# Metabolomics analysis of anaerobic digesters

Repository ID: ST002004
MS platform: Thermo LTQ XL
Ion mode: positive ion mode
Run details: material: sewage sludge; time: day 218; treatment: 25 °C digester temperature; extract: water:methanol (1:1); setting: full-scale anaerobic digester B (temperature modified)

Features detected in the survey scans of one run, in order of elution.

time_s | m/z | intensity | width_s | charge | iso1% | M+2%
573 | 240.999 | 1.9e4 | 19 | - | - | -
573 | 435.250 | 1.7e4 | 31 | - | - | -
573 | 290.170 | 1.6e4 | 13 | - | - | -
573 | 411.321 | 1.2e4 | 44 | - | - | -
574 | 60.044 | 3.3e5 | 9 | - | - | -
574 | 219.017 | 7.2e4 | 50 | - | - | -
574 | 288.117 | 2.0e4 | 25 | - | - | -
574 | 354.941 | 1.3e4 | 48 | - | - | -
574 | 430.302 | 1.1e4 | 13 | - | - | -
574 | 237.090 | 1.1e4 | 22 | - | - | -
576 | 64.015 | 3.6e5 | 4 | - | - | -
576 | 286.106 | 3.7e4 | 27 | - | - | -
576 | 286.099 | 1.4e4 | 17 | - | - | -
576 | 220.075 | 8.7e3 | 16 | - | - | -
577 | 274.176 | 2.6e4 | 14 | - | - | -
577 | 112.896 | 1.8e4 | 7 | - | - | -
577 | 324.076 | 1.3e4 | 10 | - | - | -
578 | 123.091 | 1.8e5 | 6 | - | - | -
578 | 145.108 | 6.6e4 | 7 | - | - | -
578 | 101.071 | 6.5e4 | 35 | - | - | -
578 | 81.987 | 4.3e4 | 28 | - | - | -
578 | 104.992 | 4.0e4 | 41 | - | - | -
578 | 268.096 | 3.6e4 | 4 | - | - | -
578 | 364.284 | 2.0e4 | 11 | - | - | -
578 | 222.005 | 1.7e4 | 34 | - | - | -
578 | 241.049 | 1.1e4 | 45 | - | - | -
578 | 114.893 | 1.1e4 | 30 | - | - | -
578 | 200.027 | 1.1e4 | 13 | - | - | -
579 | 203.139 | 1.5e5 | 13 | - | - | -
579 | 309.098 | 2.3e4 | 15 | - | - | -
579 | 609.175 | 1.6e4 | 28 | - | - | -
579 | 289.112 | 1.5e4 | 30 | - | - | -
579 | 463.302 | 1.5e4 | 9 | - | - | -
579 | 204.015 | 1.3e4 | 39 | - | - | -
580 | 326.067 | 5.3e4 | 22 | 1 | 15 | -
580 | 288.118 | 2.9e4 | 7 | - | - | -
580 | 384.082 | 2.4e4 | 39 | - | - | -
580 | 364.091 | 2.1e4 | 32 | - | - | -
580 | 105.042 | 1.7e4 | 18 | - | - | -
580 | 218.943 | 1.2e4 | 38 | - | - | -
580 | 398.002 | 1.0e4 | 14 | - | - | -
580 | 198.950 | 7.9e3 | 13 | - | - | -
581 | 118.086 | 2.3e5 | 4 | - | - | -
581 | 88.075 | 1.2e5 | 80 | - | - | -
581 | 286.123 | 2.5e4 | 8 | - | - | -
581 | 59.061 | 2.1e4 | 9 | - | - | -
581 | 307.043 | 1.2e4 | 17 | - | - | -
581 | 146.094 | 1.1e4 | 8 | - | - | -
581 | 165.116 | 9.8e3 | 4 | - | - | -
581 | 81.044 | 9.4e3 | 17 | - | - | -
581 | 276.155 | 8.8e3 | 18 | - | - | -
582 | 74.096 | 1.4e5 | 45 | - | - | -
582 | 96.921 | 1.0e4 | 22 | - | - | -
582 | 222.152 | 8.5e3 | 22 | - | - | -
583 | 164.140 | 1.0e4 | 20 | - | - | -
583 | 546.399 | 1.0e4 | 5 | - | - | -
584 | 354.039 | 1.6e4 | 17 | - | - | -
585 | 189.123 | 5.6e4 | 15 | - | - | -
585 | 178.125 | 4.1e4 | 45 | - | - | -
585 | 316.063 | 3.3e4 | 15 | - | - | -
585 | 327.029 | 1.0e4 | 15 | - | - | -
585 | 391.284 | 9.3e3 | 13 | - | - | -
585 | 164.080 | 8.7e3 | 20 | - | - | -
586 | 60.044 | 3.5e5 | 13 | - | - | -
586 | 332.058 | 3.2e5 | 17 | 1 | 7 | 9
586 | 305.047 | 1.0e5 | 19 | - | - | -
586 | 349.084 | 3.6e4 | 16 | - | - | -
586 | 370.014 | 3.4e4 | 16 | - | - | -
586 | 144.982 | 9.4e3 | 5 | - | - | -
586 | 345.213 | 8.6e3 | 13 | - | - | -
586 | 270.093 | 7.8e3 | 10 | - | - | -
587 | 180.978 | 4.2e4 | 57 | - | - | -
587 | 72.080 | 2.2e4 | 12 | - | - | -
587 | 310.091 | 1.9e4 | 15 | - | - | -
587 | 343.003 | 1.9e4 | 20 | - | - | -
587 | 299.036 | 1.6e4 | 13 | - | - | -
587 | 286.129 | 1.1e4 | 14 | - | - | -
588 | 260.160 | 4.5e4 | 15 | - | - | -
588 | 309.098 | 2.6e4 | 7 | - | - | -
588 | 260.044 | 2.1e4 | 12 | - | - | -
588 | 286.127 | 1.7e4 | 22 | - | - | -
588 | 164.116 | 1.7e4 | 21 | - | - | -
588 | 304.186 | 1.4e4 | 21 | - | - | -
588 | 324.062 | 1.3e4 | 16 | - | - | -
589 | 322.073 | 5.8e4 | 19 | - | - | -
589 | 224.070 | 4.0e4 | 15 | - | - | -
589 | 205.118 | 1.1e4 | 16 | - | - | -
589 | 165.109 | 1.2e5 | 16 | 1 | 10 | -
589 | 212.086 | 2.0e4 | 33 | - | - | -
589 | 331.197 | 9.6e3 | 16 | - | - | -
589 | 124.095 | 9.0e3 | 23 | - | - | -
589 | 83.060 | 7.8e3 | 29 | - | - | -
590 | 463.302 | 1.1e4 | 11 | - | - | -
590 | 183.047 | 1.0e4 | 31 | - | - | -
591 | 286.106 | 4.2e4 | 24 | - | - | -
591 | 59.059 | 2.7e4 | 18 | - | - | -
591 | 435.251 | 1.4e4 | 7 | - | - | -
591 | 98.975 | 1.4e4 | 4 | - | - | -
591 | 324.076 | 1.3e4 | 7 | - | - | -
592 | 325.073 | 6.0e4 | 8 | - | - | -
